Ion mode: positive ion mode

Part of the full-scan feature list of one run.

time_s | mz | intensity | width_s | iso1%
236 | 664.534 | 1.8e1 | 4 | -
236 | 334.029 | 1.1e1 | 4 | -
237 | 1000.062 | 8.1e0 | 3 | -
237 | 757.167 | 3.7e1 | 4 | -
238 | 757.152 | 4.6e1 | 4 | -
238 | 186.959 | 3.3e1 | 4 | -
238 | 112.961 | 1.7e1 | 5 | -
238 | 102.017 | 1.4e1 | 11 | -
239 | 169.984 | 1.5e1 | 4 | -
239 | 145.935 | 9.1e0 | 5 | -
239 | 102.094 | 6.1e0 | 4 | -
239 | 111.025 | 3.7e1 | 13 | -
240 | 431.987 | 3.3e1 | 5 | -
240 | 111.992 | 1.2e1 | 5 | -
240 | 583.113 | 1.0e1 | 4 | -
241 | 353.034 | 2.9e1 | 4 | -
241 | 435.948 | 2.7e1 | 6 | -
241 | 102.022 | 1.5e1 | 6 | -
241 | 442.110 | 3.0e1 | 3 | -
241 | 110.025 | 1.4e1 | 5 | -
241 | 117.942 | 1.0e1 | 5 | -
242 | 272.106 | 1.8e1 | 3 | -
243 | 186.961 | 3.2e1 | 5 | -
244 | 330.545 | 2.2e1 | 5 | -
244 | 310.022 | 2.0e1 | 2 | -
244 | 665.022 | 1.7e1 | 6 | -
244 | 433.092 | 1.7e1 | 3 | -
245 | 956.048 | 2.9e1 | 2 | -
245 | 434.997 | 2.2e1 | 3 | -
245 | 115.967 | 9.1e0 | 2 | -
245 | 728.165 | 3.7e1 | 4 | -
246 | 612.121 | 2.5e1 | 4 | -
246 | 841.010 | 1.3e1 | 3 | -
247 | 100.513 | 8.6e0 | 9 | -
247 | 471.063 | 1.9e1 | 5 | -
248 | 130.011 | 1.6e1 | 5 | -
248 | 158.002 | 3.0e1 | 6 | -
248 | 159.103 | 1.7e1 | 3 | -
248 | 114.982 | 1.0e1 | 5 | -
248 | 131.975 | 5.9e0 | 5 | -
